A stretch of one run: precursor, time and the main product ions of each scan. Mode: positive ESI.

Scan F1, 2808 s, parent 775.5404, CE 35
405.2374 4
595.4092 7
611.4963 5
613.5746 100
679.3972 5
703.4409 6
721.4907 16
739.4087 18
756.7090 4
757.3779 31

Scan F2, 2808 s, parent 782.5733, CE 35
337.3713 5
434.1019 5
502.1729 100
520.3670 59
599.6382 18
641.7531 7
740.3082 13
746.2923 9
750.2175 11
764.3452 7

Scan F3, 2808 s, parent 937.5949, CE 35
374.0706 28
405.1287 14
415.2564 17
452.1176 13
468.5729 18
478.6609 29
490.1020 30
492.2198 30
541.4683 33
562.1074 17
563.3619 12
571.7270 20
595.6057 24
605.1923 35
623.3931 12
627.2166 18
642.4531 29
686.6185 15
706.2908 16
775.3940 100
798.5749 12
824.0382 18
828.5952 25
850.1797 27
856.6502 46
875.6790 43
918.9293 52
921.1715 15

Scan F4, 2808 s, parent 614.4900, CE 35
241.2540 6
255.2839 4
259.1048 4
333.2809 7
335.3307 8
337.3576 11
355.2979 5
369.3879 5
379.4666 4
475.3367 6
489.3290 10
491.3862 4
501.5848 5
503.3709 19
504.4557 9
515.4963 6
517.4349 6
521.3780 46
522.4482 20
529.3587 8
539.3903 28
540.4483 12
543.4066 8
557.4649 8
559.4643 7
577.5291 8
595.4614 100
596.4713 41

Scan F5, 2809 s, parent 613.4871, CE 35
241.2873 5
259.3191 5
317.2838 5
327.3359 4
333.2365 5
335.2278 12
337.3185 8
347.2950 4
355.4274 5
369.3271 5
397.3779 4
449.2409 4
461.3379 5
465.5096 4
475.4088 4
489.3784 8
501.4346 5
503.4528 24
515.4929 6
517.4099 6
521.3897 49
529.4225 6
531.4367 5
539.4174 28
543.3790 7
557.5118 10
577.5237 10
595.3945 100

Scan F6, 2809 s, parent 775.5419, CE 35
405.4164 4
611.4223 7
613.4626 100
655.5374 6
697.3555 4
703.5183 6
721.3713 9
739.3216 18
757.2425 38

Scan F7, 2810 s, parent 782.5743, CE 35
443.4197 7
502.3477 100
520.2092 46
641.3715 5
665.6259 7
670.7059 6
708.0895 41
763.6285 12
764.3978 9

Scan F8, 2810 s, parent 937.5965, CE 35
270.9721 36
332.2713 29
338.2605 17
354.1238 23
383.3202 23
476.1107 46
495.4408 36
537.0641 17
541.4816 50
569.5737 18
573.5548 28
593.2342 20
613.4431 50
658.5424 18
659.4008 31
721.3571 28
739.3598 33
775.5556 52
796.5213 18
797.9667 18
829.1163 44
856.0128 56
856.8666 67
879.6090 25
884.4604 24
901.4521 27
905.5273 51
919.5872 100

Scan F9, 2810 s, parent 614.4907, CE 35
213.1694 5
295.3045 5
313.3058 6
323.2424 7
333.3541 9
335.3588 14
336.3570 6
337.3660 10
341.4229 6
351.4167 5
355.2089 6
409.4474 5
489.4499 12
491.5576 6
503.2526 29
504.3544 12
515.3597 6
517.5168 7
521.4561 50
522.4221 25
529.4244 8
539.4120 34
540.4818 18
543.4275 7
557.4730 9
577.4861 8
595.3946 100
596.5076 58

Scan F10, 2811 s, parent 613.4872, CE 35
261.2084 5
297.3530 4
301.1702 4
317.3760 4
333.1851 6
337.4117 10
339.3903 4
365.4010 4
383.2347 5
451.4399 6
461.5387 4
485.4412 5
489.3480 10
503.3836 20
505.4141 5
515.4405 6
517.3254 9
521.5078 45
529.4809 6
531.4495 4
539.4084 23
543.4968 9
557.3936 10
577.6526 6
595.4671 100

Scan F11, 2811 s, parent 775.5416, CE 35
335.3747 6
479.2034 4
611.5037 4
613.5677 100
637.6750 5
679.5034 8
697.4388 6
721.2842 16
739.4136 18
756.7670 12
757.4943 30

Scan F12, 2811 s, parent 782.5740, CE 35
502.3032 100
520.4608 90
554.3611 18
559.8743 16
613.6989 10
625.5199 7
641.6569 16
651.0693 12
700.0550 13
718.1533 4
723.6369 14
765.3323 6

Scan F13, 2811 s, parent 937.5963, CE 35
349.7138 18
353.2558 13
400.3373 20
468.8964 16
479.4614 51
538.5005 10
541.5966 20
559.1970 20
564.0267 34
568.2152 13
580.4136 11
613.6864 100
619.3759 16
627.1419 41
641.2563 12
658.7560 20
659.4114 12
680.9543 16
713.9223 20
739.8259 15
774.8925 47
775.5591 32
792.1741 16
856.3235 58
877.1949 12
909.7675 29
918.9556 28
919.7105 12

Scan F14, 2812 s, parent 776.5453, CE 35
281.1681 20
370.8871 6
429.0946 14
445.0926 5
488.3450 5
502.7483 15
539.3690 7
563.2192 5
596.3619 5
612.8685 18
613.6760 45
614.5704 100
629.4304 4
635.3874 7
637.6146 5
645.2843 8
656.5991 6
698.1783 5
701.9445 14
704.5188 6
722.0626 6
722.7626 4
740.5008 45
757.2360 7
758.4603 36

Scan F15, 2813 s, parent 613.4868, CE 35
241.2667 4
297.3196 6
333.3239 7
335.3310 8
337.2341 9
341.4161 5
355.3438 5
397.3947 5
437.4657 4
475.3229 4
489.4257 8
501.4294 6
503.4102 24
515.5111 6
517.4179 8
521.4507 41
529.3640 7
531.3771 4
539.5386 24
543.4040 8
557.3454 8
559.5506 5
577.5519 6
595.3992 100

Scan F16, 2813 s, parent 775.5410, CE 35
595.5786 4
613.5689 100
697.3936 6
703.4818 5
721.5104 14
739.4165 22
756.8602 4
757.4882 35

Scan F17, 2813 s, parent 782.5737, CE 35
240.0777 8
502.2567 100
520.2203 37
641.6357 9
669.6572 6
689.9148 7
723.6131 5
765.7449 12

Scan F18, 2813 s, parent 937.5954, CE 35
278.3440 19
333.3445 14
425.1407 17
443.4047 12
505.3060 15
528.0920 14
551.4860 12
561.3176 24
569.6003 11
601.4927 18
613.5722 96
627.4590 16
659.3266 36
661.4786 14
688.4219 18
706.4992 33
713.4420 33
715.5035 27
719.1861 20
753.1667 29
774.8427 17
775.6962 100
847.0535 22
856.3780 79
884.4144 32
888.3872 20
905.5948 14
909.6644 25

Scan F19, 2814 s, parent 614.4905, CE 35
311.3794 5
317.3132 5
333.3173 5
335.2658 10
337.3029 11
341.4034 5
351.2797 5
355.4377 5
369.2906 5
397.3776 5
475.2989 5
489.4173 10
503.4045 19
504.4108 12
515.3440 6
517.4576 10
521.4431 57
522.4994 24
525.3468 5
529.4359 7
539.4551 29
540.5397 16
543.3649 6
557.3921 10
559.4596 7
577.3951 7
595.4547 100
596.5068 48

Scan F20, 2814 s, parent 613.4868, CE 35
241.2398 5
261.1907 5
315.2860 7
333.2280 7
335.3458 9
337.2589 8
355.3763 5
383.3931 7
447.3686 5
451.3859 4
475.3915 8
477.4999 4
489.5319 8
501.4655 5
503.4715 28
511.4625 4
515.4047 5
517.4437 6
521.3848 40
525.3340 4
529.3827 7
539.4575 27
543.4487 7
555.4258 5
557.5135 9
559.4364 5
577.4540 6
595.5235 100

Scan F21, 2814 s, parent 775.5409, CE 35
405.3831 5
595.5100 5
611.5139 9
613.5153 100
679.5068 5
697.3931 8
721.4890 25
739.3934 15
757.3445 49

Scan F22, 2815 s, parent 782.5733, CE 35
285.1641 15
338.9255 12
488.8881 39
502.4325 100
520.4257 42
558.1434 8
583.3543 6
599.3356 18
623.6922 7
746.3840 29

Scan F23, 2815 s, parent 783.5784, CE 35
502.2927 100
503.3213 11
520.3939 63
521.4484 23
557.5559 5
599.7761 5
609.2446 5
698.2620 6

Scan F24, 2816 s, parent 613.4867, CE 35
261.3123 5
313.1588 6
333.3632 7
335.3597 9
337.2814 11
351.2986 6
355.3909 6
365.2772 6
381.2675 5
395.3980 5
433.2498 5
448.3983 5
451.3306 5
475.3705 9
489.3796 9
491.5186 5
503.4281 26
505.4627 5
511.3723 5
517.4706 7
521.4699 46
529.4451 8
539.5388 32
543.4315 11
557.5157 10
577.4202 9
585.4276 5
595.3931 100

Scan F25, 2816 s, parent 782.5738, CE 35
248.2045 5
268.0073 12
285.1520 10
388.2435 5
407.3116 26
502.1731 56
519.7087 14
520.4067 100
541.2595 8
584.4518 8
599.4477 42

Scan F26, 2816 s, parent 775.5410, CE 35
405.2358 6
611.4498 4
613.4509 100
697.3458 5
703.5822 6
721.2575 9
739.4438 25
756.7231 4
757.3711 34

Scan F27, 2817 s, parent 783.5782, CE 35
502.3119 100
503.4791 19
520.4488 51
521.3851 19
530.4785 6
599.4105 8
600.2030 5
614.2903 5

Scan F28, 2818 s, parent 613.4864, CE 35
261.2522 5
323.3109 4
333.3448 7
335.2410 11
337.3303 12
341.3428 5
383.2173 4
457.3901 4
475.2523 8
489.3221 15
501.3397 5
503.4293 23
515.3182 5
517.5209 7
521.4332 53
525.5378 4
529.4034 7
531.5118 6
539.5380 28
543.3425 7
557.4066 10
559.3074 7
577.6683 6
595.4191 100

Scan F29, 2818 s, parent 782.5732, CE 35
320.9777 8
443.4117 17
459.7567 7
502.4675 82
520.3924 100
534.5655 13
591.5757 15
596.3483 21
599.9315 11
623.7489 8
641.5943 15
646.3710 14
701.2042 22
767.2289 10

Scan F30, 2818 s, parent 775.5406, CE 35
595.4304 8
611.5743 4
613.4567 100
679.4288 6
697.4752 7
703.5803 6
721.4761 12
739.3259 25
757.2659 31

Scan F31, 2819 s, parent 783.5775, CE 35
436.4269 7
443.0529 11
486.4113 5
502.4686 100
503.4774 10
520.1719 74
520.7860 7
521.4029 15
599.3524 12
747.7090 8

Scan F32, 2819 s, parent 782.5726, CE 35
444.3723 5
502.4191 99
504.1923 7
507.0110 5
520.1582 100
582.7399 5
739.6935 5

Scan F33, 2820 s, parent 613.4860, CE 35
213.1678 4
227.1497 4
241.2590 7
259.1973 6
315.3681 5
333.2746 5
335.3552 9
337.3322 11
355.2504 4
369.3567 5
383.2745 5
397.2627 4
449.4134 5
461.4158 4
475.4040 6
487.2858 4
489.3672 10
503.5372 20
515.3757 6
517.3771 9
521.4338 45
529.3509 7
539.4606 28
543.5299 5
557.4365 9
567.4213 4
577.4426 10
595.5043 100

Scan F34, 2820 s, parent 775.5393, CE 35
595.3998 5
611.1902 5
613.4178 100
697.5709 7
703.4528 6
721.5405 16
739.3183 20
757.3359 44

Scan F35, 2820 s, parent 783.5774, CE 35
281.1834 6
445.0972 8
502.3850 100
503.4564 37
520.4245 62
521.2247 7
555.8259 10
599.5936 6

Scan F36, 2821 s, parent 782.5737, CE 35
369.1845 4
502.4165 100
520.2252 42
599.4477 14
607.1376 11
610.5041 11
622.5438 7
746.7609 11

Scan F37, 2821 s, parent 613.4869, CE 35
333.3926 5
335.3044 10
337.3848 11
355.3524 5
401.3322 4
429.4553 5
443.3492 4
448.4875 4
475.4301 8
489.4771 12
491.4120 6
503.4594 13
517.4904 6
521.4642 49
529.3299 8
539.5012 26
543.4583 8
557.5375 9
559.5626 6
577.4549 5
595.5312 100

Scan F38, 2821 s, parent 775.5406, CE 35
595.5136 7
611.4376 10
613.4400 100
679.6169 5
697.3748 11
703.4737 7
721.4252 17
739.5021 18
756.8559 8
757.5346 45

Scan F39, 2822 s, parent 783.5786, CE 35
425.4683 8
443.1683 8
502.3389 100
503.6737 15
520.5276 76
521.3812 24
599.5004 14
600.3893 4
641.5015 10
766.7507 5

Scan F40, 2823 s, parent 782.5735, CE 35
281.0939 8
434.7816 17
490.3875 15
502.3929 100
520.3597 43
599.3922 7

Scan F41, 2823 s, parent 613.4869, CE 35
259.3239 5
309.3077 5
327.2995 4
333.3801 8
335.3987 12
337.3241 11
341.3547 4
351.3782 5
355.2238 4
395.3929 5
447.4186 5
451.2964 5
471.4621 4
475.3245 6
477.2917 5
489.4158 13
491.4559 4
503.4811 20
517.4457 5
521.4368 49
529.4539 6
531.5070 5
539.5270 31
543.4076 7
557.5090 10
559.4864 5
577.5545 8
595.4954 100

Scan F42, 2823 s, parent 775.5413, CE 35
461.2946 4
497.0738 4
595.5016 8
611.3693 9
613.5069 100
637.7311 5
679.3637 6
697.4042 7
703.5008 6
721.4951 25
739.5008 22
757.3353 33

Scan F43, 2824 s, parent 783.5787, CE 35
502.3151 100
503.2302 9
520.3969 42
599.3553 17
604.2560 5
760.1387 16
764.4305 5

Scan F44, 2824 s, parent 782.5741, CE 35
282.1312 6
420.9684 6
488.8255 26
502.3175 84
511.3832 29
520.4087 100
641.8586 6
763.6048 5

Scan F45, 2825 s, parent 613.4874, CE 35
199.2529 5
261.2012 6
315.3812 5
333.3615 5
335.2924 11
337.3441 11
341.3184 5
347.3268 5
411.3187 6
415.3187 5
437.3772 5
447.5454 6
463.4289 5
475.2895 7
489.3845 15
491.3500 5
501.4322 5
503.4945 22
515.4163 7
517.3267 8
521.4514 47
529.3234 9
539.4578 40
543.5263 10
557.4559 7
559.4688 5
577.4823 7
595.4390 100

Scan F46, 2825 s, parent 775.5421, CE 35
613.4839 100
635.4696 4
655.6185 5
697.4327 7
703.4050 7
721.4627 15
739.4927 17
756.7586 7
757.4980 45

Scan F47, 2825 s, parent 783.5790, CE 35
301.2151 8
337.4065 7
392.9080 6
494.4295 8
502.3428 96
503.2549 33
520.2872 100
521.2752 23
600.1135 14
766.9675 7

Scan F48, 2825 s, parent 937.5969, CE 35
345.4147 19
361.7253 20
395.3387 15
422.4615 16
468.3394 69
543.3009 100
566.2438 21
577.3175 39
586.6512 21
602.3785 24
609.3198 33
619.9700 42
625.6867 56
636.7706 30
659.2889 44
681.5826 24
682.5386 31
697.5319 24
775.3460 85
820.7448 26
845.0748 38
869.6136 15
891.2858 26
901.1705 38
905.4855 44
918.7262 17
919.6130 60
920.4705 28

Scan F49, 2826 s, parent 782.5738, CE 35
443.4049 9
502.3593 100
503.4145 5
520.3512 51
543.2810 7
552.2772 8
599.4833 16
610.2640 6
691.8998 4
694.9745 20
708.7686 5
763.6394 7
764.7740 18

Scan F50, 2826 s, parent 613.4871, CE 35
259.2957 4
311.3748 5
317.2853 5
327.2056 4
333.2565 7
335.2385 14
337.3288 11
355.4383 4
448.2589 5
451.4077 4
461.3372 4
475.4212 5
489.4830 11
501.3636 4
503.3290 21
515.4390 6
517.4410 5
521.4811 45
525.3856 5
529.5253 7
539.4971 26
543.3964 8
557.4521 8
559.3896 6
577.4559 7
595.4037 100

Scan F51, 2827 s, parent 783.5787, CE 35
502.3800 100
503.5528 17
520.2533 44
600.8987 4
641.2310 5
688.9817 5
758.5222 6

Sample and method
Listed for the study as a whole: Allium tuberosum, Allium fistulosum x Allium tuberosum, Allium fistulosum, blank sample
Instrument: LTQ-FT (Thermo Fisher Scientific)
Sample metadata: organism: Allium fistulosum x Allium tuberosum; tissue: leaf; cultivar: Nakamidori
Project: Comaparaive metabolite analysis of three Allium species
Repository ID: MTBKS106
